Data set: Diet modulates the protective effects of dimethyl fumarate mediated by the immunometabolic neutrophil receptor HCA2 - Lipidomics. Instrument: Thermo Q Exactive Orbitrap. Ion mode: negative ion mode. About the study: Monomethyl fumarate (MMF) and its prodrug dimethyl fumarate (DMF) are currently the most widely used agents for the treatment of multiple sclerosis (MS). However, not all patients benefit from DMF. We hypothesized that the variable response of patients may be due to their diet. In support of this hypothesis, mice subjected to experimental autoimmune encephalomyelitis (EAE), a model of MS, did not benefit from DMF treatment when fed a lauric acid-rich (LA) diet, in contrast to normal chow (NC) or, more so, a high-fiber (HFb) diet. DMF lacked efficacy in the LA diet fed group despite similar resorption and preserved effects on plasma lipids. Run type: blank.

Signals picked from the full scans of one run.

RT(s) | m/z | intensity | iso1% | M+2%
541 | 540.821 | 2.4e4 | - | -
541 | 336.859 | 2.4e4 | - | -
541 | 486.850 | 1.9e4 | - | -
541 | 632.781 | 1.2e4 | - | -
541 | 618.765 | 1.2e4 | - | -
541 | 476.776 | 1.0e4 | - | -
541 | 326.830 | 1.0e4 | - | -
549 | 758.871 | 1.1e4 | - | -
549 | 988.791 | 9.5e3 | - | -
552 | 960.798 | 9.2e3 | - | -
558 | 802.562 | 1.1e4 | 44 | -
558 | 956.785 | 1.0e4 | - | -
559 | 970.825 | 1.0e4 | - | -
559 | 980.781 | 9.7e3 | - | -
559 | 922.819 | 9.3e3 | - | -
559 | 620.858 | 9.1e3 | - | -
561 | 892.810 | 9.3e3 | - | -
562 | 646.940 | 1.0e4 | - | -
564 | 706.814 | 9.2e3 | - | -
565 | 935.798 | 9.0e3 | - | -
568 | 867.810 | 9.9e3 | - | -
584 | 632.781 | 1.3e4 | - | -
584 | 618.766 | 1.3e4 | - | -
584 | 352.854 | 1.0e4 | - | -
584 | 498.785 | 9.9e3 | - | -
584 | 812.773 | 9.9e3 | - | -
585 | 472.834 | 2.6e4 | - | -
585 | 336.859 | 2.5e4 | - | -
585 | 608.809 | 2.3e4 | - | -
585 | 540.822 | 2.2e4 | - | -
585 | 486.850 | 1.8e4 | - | -
585 | 622.825 | 1.8e4 | - | -
585 | 690.813 | 1.6e4 | - | -
585 | 554.837 | 1.5e4 | - | -
585 | 476.776 | 1.2e4 | - | -
585 | 326.830 | 1.0e4 | - | -
588 | 600.855 | 1.1e4 | - | -
590 | 746.888 | 1.2e4 | - | -
590 | 638.825 | 1.1e4 | - | -
590 | 490.900 | 9.7e3 | - | -
590 | 566.903 | 9.3e3 | - | -
595 | 1099.275 | 1.7e4 | 101 | 103
595 | 1465.970 | 1.1e4 | - | -
596 | 722.845 | 1.7e4 | - | -
596 | 1145.160 | 1.4e4 | - | -
596 | 1117.266 | 1.1e4 | 80 | -
598 | 912.793 | 1.0e4 | - | -
599 | 684.834 | 1.1e4 | - | -
599 | 754.863 | 1.1e4 | - | -
599 | 828.832 | 9.7e3 | - | -
599 | 674.885 | 9.5e3 | - | -
599 | 774.802 | 9.5e3 | - | -
601 | 558.888 | 1.7e4 | - | -
601 | 861.853 | 1.1e4 | - | -
602 | 902.838 | 9.9e3 | - | -
602 | 959.842 | 9.4e3 | - | -
603 | 744.784 | 1.5e4 | - | -
606 | 740.848 | 1.6e4 | - | -
607 | 876.826 | 1.5e4 | - | -
607 | 500.853 | 1.3e4 | - | -
607 | 836.887 | 1.1e4 | - | -
607 | 570.837 | 1.1e4 | - | -
607 | 807.880 | 1.1e4 | - | -
607 | 715.849 | 1.1e4 | - | -
607 | 747.841 | 9.9e3 | - | -
607 | 842.846 | 9.8e3 | - | -
610 | 1068.798 | 9.2e3 | - | -
611 | 1200.784 | 1.1e4 | - | -
611 | 1122.771 | 1.0e4 | - | -
611 | 662.838 | 9.6e3 | - | -
611 | 774.859 | 9.4e3 | - | -
620 | 486.849 | 1.9e4 | - | -
620 | 632.781 | 1.6e4 | - | -
620 | 476.776 | 1.5e4 | - | -
620 | 326.830 | 1.0e4 | - | -
620 | 686.753 | 9.5e3 | - | -
620 | 894.776 | 9.3e3 | - | -
624 | 1071.773 | 9.4e3 | - | -
626 | 812.773 | 1.2e4 | - | -
626 | 880.761 | 1.1e4 | - | -
631 | 547.856 | 9.1e3 | - | -
636 | 935.799 | 1.2e4 | - | -
637 | 967.429 | 2.8e4 | 81 | 28
637 | 957.400 | 2.0e4 | 48 | 53
641 | 1146.814 | 9.7e3 | - | -
643 | 498.785 | 1.8e4 | - | -
643 | 512.800 | 1.6e4 | - | -
643 | 352.854 | 1.5e4 | - | -
648 | 819.807 | 1.1e4 | - | -
649 | 726.879 | 1.3e4 | - | -
649 | 638.825 | 1.1e4 | - | -
649 | 956.787 | 1.1e4 | - | -
649 | 745.851 | 1.0e4 | - | -
649 | 490.900 | 1.0e4 | - | -
649 | 742.873 | 1.0e4 | - | -
649 | 678.901 | 9.9e3 | - | -
649 | 774.860 | 9.3e3 | - | -
651 | 1068.798 | 9.5e3 | - | -
656 | 920.805 | 1.1e4 | - | -
659 | 922.819 | 1.0e4 | - | -
659 | 606.852 | 9.0e3 | - | -
670 | 806.804 | 9.9e3 | - | -
673 | 350.874 | 9.2e3 | - | -
675 | 486.849 | 2.8e4 | - | -
675 | 554.837 | 2.3e4 | - | -
675 | 618.765 | 2.1e4 | - | -
675 | 476.776 | 1.9e4 | - | -
675 | 700.768 | 1.2e4 | - | -
675 | 666.768 | 9.1e3 | - | -
677 | 512.800 | 9.0e3 | - | -
680 | 1174.293 | 1.9e4 | 84 | 47
680 | 1229.210 | 1.4e4 | - | -
680 | 1272.211 | 1.3e4 | - | -
680 | 1274.208 | 1.1e4 | - | -
680 | 1165.262 | 1.0e4 | - | -
680 | 960.797 | 9.3e3 | - | -
682 | 1219.182 | 1.5e4 | 76 | -
682 | 1173.293 | 1.4e4 | - | -
682 | 1228.212 | 1.0e4 | - | -
682 | 1217.182 | 9.8e3 | 99 | -
683 | 548.859 | 1.1e4 | - | -
685 | 719.861 | 1.2e4 | - | -
685 | 810.861 | 1.0e4 | - | -
685 | 783.835 | 9.9e3 | - | -
685 | 758.870 | 9.0e3 | - | -
687 | 1020.796 | 1.1e4 | - | -
690 | 1465.970 | 9.3e3 | - | -
692 | 874.793 | 9.0e3 | - | -
701 | 504.866 | 1.2e4 | - | -
706 | 498.784 | 2.4e4 | - | -
706 | 352.854 | 1.7e4 | - | -
717 | 622.825 | 2.4e4 | - | -
717 | 352.854 | 2.0e4 | - | -
717 | 632.780 | 1.9e4 | - | -
717 | 526.816 | 1.6e4 | - | -
717 | 326.830 | 1.3e4 | - | -
717 | 894.776 | 1.2e4 | - | -
717 | 768.756 | 1.1e4 | - | -
717 | 648.365 | 1.0e4 | - | -
723 | 786.845 | 2.6e4 | - | -
723 | 936.836 | 1.3e4 | - | -
723 | 719.861 | 1.1e4 | - | -
723 | 988.791 | 1.1e4 | - | -
723 | 662.871 | 1.1e4 | - | -
723 | 844.854 | 1.1e4 | - | -
723 | 638.826 | 9.7e3 | - | -
723 | 776.867 | 9.0e3 | - | -
727 | 742.874 | 9.4e3 | - | -
733 | 807.881 | 1.0e4 | - | -
733 | 1200.786 | 9.7e3 | - | -
734 | 798.847 | 1.0e4 | - | -
739 | 774.802 | 9.7e3 | - | -
739 | 758.869 | 9.1e3 | - | -
745 | 854.833 | 1.2e4 | - | -
745 | 706.813 | 1.0e4 | - | -
746 | 834.850 | 2.0e4 | - | -
746 | 800.861 | 1.9e4 | - | -
746 | 1068.800 | 1.3e4 | - | -
746 | 760.844 | 1.3e4 | - | -
746 | 867.811 | 1.3e4 | - | -
746 | 1013.811 | 1.2e4 | - | -
746 | 620.858 | 1.2e4 | - | -
746 | 836.887 | 1.2e4 | - | -
746 | 1004.821 | 9.4e3 | - | -
746 | 374.906 | 9.3e3 | - | -
748 | 902.838 | 1.3e4 | - | -
748 | 1465.968 | 1.2e4 | - | -
748 | 926.808 | 9.8e3 | - | -
749 | 1003.785 | 9.4e3 | - | -
754 | 554.837 | 2.6e4 | - | -
754 | 336.859 | 2.2e4 | - | -
754 | 572.854 | 1.8e4 | - | -
754 | 700.769 | 1.0e4 | - | -
754 | 762.776 | 9.2e3 | - | -
755 | 498.785 | 2.1e4 | - | -
755 | 512.800 | 2.0e4 | - | -
756 | 970.825 | 9.3e3 | - | -
767 | 1003.786 | 1.1e4 | - | -
767 | 928.764 | 9.3e3 | - | -
769 | 706.872 | 9.1e3 | - | -
770 | 1247.311 | 1.3e4 | 112 | -
771 | 1265.301 | 1.3e4 | 85 | -
773 | 1250.311 | 1.1e4 | - | -
773 | 1292.199 | 1.0e4 | 112 | 76
773 | 922.819 | 9.5e3 | - | -
774 | 1465.967 | 9.5e3 | - | -
777 | 1024.854 | 9.6e3 | - | -
779 | 604.872 | 2.0e4 | - | -
779 | 536.884 | 1.7e4 | - | -
779 | 611.863 | 9.8e3 | - | -
782 | 746.888 | 1.0e4 | - | -
782 | 929.840 | 9.4e3 | - | -
785 | 326.830 | 1.7e4 | - | -
785 | 676.397 | 1.3e4 | - | -
785 | 648.366 | 1.1e4 | - | -
785 | 700.769 | 1.1e4 | - | -
785 | 350.874 | 1.0e4 | - | -
785 | 836.744 | 9.6e3 | - | -
785 | 411.881 | 9.5e3 | - | -
792 | 664.886 | 2.7e4 | - | -
792 | 774.859 | 1.1e4 | - | -
792 | 752.823 | 1.0e4 | - | -
792 | 910.777 | 1.0e4 | - | -
792 | 813.838 | 9.1e3 | - | -
795 | 1068.800 | 9.4e3 | - | -
801 | 894.777 | 9.3e3 | - | -
802 | 512.801 | 1.5e4 | - | -
805 | 476.777 | 2.2e4 | - | -
805 | 350.875 | 9.3e3 | - | -
805 | 819.807 | 9.0e3 | - | -
807 | 667.845 | 1.0e4 | - | -
810 | 844.855 | 1.1e4 | - | -
810 | 638.826 | 1.1e4 | - | -
810 | 708.879 | 1.1e4 | - | -
813 | 1054.784 | 1.8e4 | - | -
813 | 1122.770 | 1.3e4 | - | -
813 | 990.805 | 1.3e4 | - | -
813 | 988.792 | 1.2e4 | - | -
813 | 1034.805 | 1.2e4 | - | -
813 | 851.824 | 1.0e4 | - | -
813 | 776.868 | 1.0e4 | - | -
813 | 970.825 | 1.0e4 | - | -
813 | 916.853 | 9.3e3 | - | -
816 | 1200.784 | 9.6e3 | - | -
822 | 326.830 | 1.4e4 | - | -
824 | 1165.990 | 1.0e4 | - | -
827 | 658.395 | 9.5e3 | - | -
829 | 836.744 | 1.0e4 | - | -
830 | 690.814 | 2.6e4 | - | -
830 | 476.777 | 1.9e4 | - | -
830 | 632.782 | 1.7e4 | - | -
830 | 618.765 | 1.7e4 | - | -
830 | 700.769 | 1.1e4 | - | -
830 | 350.875 | 9.4e3 | - | -
832 | 676.798 | 2.7e4 | - | -
832 | 554.838 | 2.6e4 | - | -
832 | 686.753 | 1.1e4 | - | -
832 | 754.742 | 9.3e3 | - | -
833 | 599.857 | 9.1e3 | - | -
833 | 490.792 | 9.0e3 | - | -
836 | 529.076 | 1.2e4 | - | -
836 | 880.763 | 1.2e4 | - | -
856 | 1322.333 | 1.5e4 | 111 | 67
856 | 500.785 | 1.0e4 | - | -
857 | 1321.329 | 9.8e3 | - | -
859 | 1366.221 | 9.8e3 | 105 | 97
865 | 746.889 | 9.1e3 | - | -
868 | 942.780 | 9.2e3 | - | -
876 | 483.798 | 2.4e4 | - | -
876 | 352.854 | 2.2e4 | - | -
876 | 500.786 | 1.3e4 | - | -
876 | 467.448 | 1.3e4 | - | -
877 | 889.718 | 1.1e4 | 72 | -
881 | 476.777 | 1.5e4 | - | -
881 | 768.758 | 9.4e3 | - | -
881 | 894.778 | 9.1e3 | - | -
883 | 620.859 | 1.5e4 | - | -
883 | 374.907 | 1.2e4 | - | -
883 | 733.834 | 1.0e4 | - | -
884 | 326.830 | 1.3e4 | - | -
884 | 962.766 | 1.3e4 | - | -
884 | 700.769 | 1.0e4 | - | -
884 | 686.754 | 9.9e3 | - | -
886 | 688.847 | 1.1e4 | - | -
886 | 970.829 | 1.0e4 | - | -
886 | 922.820 | 1.0e4 | - | -
893 | 498.785 | 2.6e4 | - | -
893 | 512.801 | 2.3e4 | - | -
893 | 500.786 | 1.3e4 | - | -
893 | 352.854 | 1.3e4 | - | -
893 | 514.801 | 1.3e4 | - | -
893 | 912.794 | 9.7e3 | - | -
895 | 1034.809 | 9.0e3 | - | -
904 | 667.846 | 1.0e4 | - | -
904 | 677.401 | 9.9e3 | - | -
907 | 814.877 | 9.8e3 | - | -
907 | 842.849 | 9.5e3 | - | -
907 | 490.901 | 9.5e3 | - | -
908 | 1149.789 | 1.1e4 | - | -
910 | 1088.786 | 1.1e4 | - | -
917 | 498.786 | 2.7e4 | - | -
917 | 352.854 | 1.5e4 | - | -
917 | 366.870 | 1.3e4 | - | -
917 | 500.786 | 1.2e4 | - | -
917 | 526.817 | 9.0e3 | - | -
919 | 1397.352 | 2.0e4 | 89 | 54
919 | 1395.349 | 1.4e4 | 101 | -
919 | 1412.343 | 9.4e3 | 118 | -
919 | 1442.242 | 9.1e3 | 84 | -
926 | 476.777 | 9.2e3 | - | -
929 | 935.801 | 1.1e4 | - | -
929 | 838.841 | 9.0e3 | - | -
932 | 1136.789 | 1.2e4 | - | -
934 | 570.839 | 1.2e4 | - | -
934 | 752.824 | 1.2e4 | - | -
934 | 1004.826 | 1.2e4 | - | -
934 | 774.859 | 1.1e4 | - | -
934 | 745.852 | 1.1e4 | - | -
934 | 774.803 | 1.1e4 | - | -
934 | 878.851 | 1.0e4 | - | -
934 | 826.857 | 1.0e4 | - | -
934 | 770.095 | 9.9e3 | - | -
934 | 912.845 | 9.9e3 | - | -
934 | 606.897 | 9.6e3 | - | -
934 | 866.801 | 9.4e3 | - | -
934 | 787.849 | 9.3e3 | - | -
935 | 706.815 | 1.1e4 | - | -
936 | 597.859 | 1.1e4 | - | -
936 | 1204.778 | 1.0e4 | - | -
936 | 1003.789 | 9.8e3 | - | -
936 | 881.831 | 9.1e3 | - | -
936 | 949.818 | 9.1e3 | - | -
936 | 1095.820 | 9.0e3 | - | -
938 | 481.464 | 1.8e4 | - | -
939 | 943.858 | 9.5e3 | - | -
942 | 526.817 | 9.6e3 | - | -
946 | 632.782 | 1.1e4 | - | -
946 | 700.770 | 9.3e3 | - | -
948 | 476.777 | 1.3e4 | - | -
948 | 618.766 | 9.1e3 | - | -
949 | 684.835 | 1.0e4 | - | -
951 | 868.850 | 2.0e4 | - | -
951 | 1214.806 | 1.2e4 | - | -
951 | 810.864 | 1.2e4 | - | -
951 | 787.850 | 1.2e4 | - | -
951 | 719.862 | 1.1e4 | - | -
951 | 500.854 | 1.1e4 | - | -
951 | 1149.791 | 1.1e4 | - | -
951 | 690.884 | 1.1e4 | - | -
951 | 647.861 | 1.0e4 | - | -
951 | 944.816 | 1.0e4 | - | -
951 | 1268.775 | 9.9e3 | - | -
951 | 715.119 | 9.5e3 | - | -
951 | 894.846 | 9.4e3 | - | -
951 | 1092.847 | 9.3e3 | - | -
951 | 490.901 | 9.1e3 | - | -
952 | 912.795 | 1.1e4 | - | -
952 | 889.488 | 9.8e3 | - | -
952 | 674.886 | 9.4e3 | - | -
954 | 666.512 | 9.8e3 | - | -
960 | 745.853 | 9.7e3 | - | -
962 | 498.786 | 2.5e4 | - | -
964 | 1469.369 | 1.5e4 | 115 | -
964 | 352.854 | 1.2e4 | - | -
971 | 1088.786 | 1.1e4 | - | -
974 | 776.870 | 1.2e4 | - | -
974 | 960.800 | 1.1e4 | - | -
974 | 880.763 | 1.1e4 | - | -
974 | 934.824 | 1.0e4 | - | -
974 | 401.926 | 9.4e3 | - | -
976 | 618.766 | 1.1e4 | - | -
980 | 910.778 | 1.0e4 | - | -
990 | 984.843 | 9.1e3 | - | -
991 | 1465.971 | 9.9e3 | - | -
991 | 783.107 | 9.8e3 | - | -
991 | 1268.775 | 9.1e3 | - | -
991 | 719.863 | 9.1e3 | - | -
996 | 774.803 | 1.0e4 | - | -
997 | 819.809 | 1.1e4 | - | -
997 | 878.851 | 1.0e4 | - | -
999 | 1056.783 | 9.0e3 | - | -
1001 | 1544.385 | 1.7e4 | 108 | -
1001 | 1543.390 | 1.0e4 | - | -
1003 | 597.065 | 1.3e4 | - | -
1007 | 495.480 | 1.6e4 | - | -
1008 | 384.863 | 1.0e4 | - | -
1010 | 622.826 | 2.3e4 | - | -
1010 | 894.778 | 1.2e4 | - | -
1010 | 632.782 | 1.2e4 | - | -
1010 | 618.766 | 1.1e4 | - | -
1010 | 700.770 | 9.0e3 | - | -
1011 | 611.864 | 1.1e4 | - | -
1013 | 976.771 | 1.3e4 | - | -
1013 | 749.849 | 9.3e3 | - | -
1016 | 486.850 | 2.1e4 | - | -
1016 | 526.817 | 1.4e4 | - | -
1016 | 1137.930 | 1.1e4 | - | -
1016 | 679.399 | 9.1e3 | - | -
1017 | 690.814 | 2.5e4 | - | -
1019 | 547.858 | 1.0e4 | - | -
1020 | 708.831 | 2.1e4 | - | -
1020 | 650.365 | 1.6e4 | - | -
1026 | 472.835 | 2.8e4 | - | -
1026 | 352.854 | 2.7e4 | - | -
1026 | 366.870 | 1.9e4 | - | -
1026 | 336.859 | 1.8e4 | - | -
1026 | 715.462 | 1.6e4 | - | -
1026 | 666.369 | 1.4e4 | - | -
1026 | 638.338 | 1.2e4 | - | -
1026 | 706.428 | 1.1e4 | - | -
1026 | 743.494 | 1.0e4 | - | -
1026 | 668.367 | 9.6e3 | - | -
1026 | 383.983 | 9.3e3 | - | -
1026 | 672.448 | 9.0e3 | - | -
1030 | 1164.958 | 1.1e4 | - | -
1030 | 948.751 | 9.4e3 | - | -
1030 | 1154.930 | 9.0e3 | - | -
1031 | 1618.404 | 1.5e4 | 131 | -
1031 | 1621.405 | 1.1e4 | - | -
1033 | 1156.773 | 1.1e4 | - | -
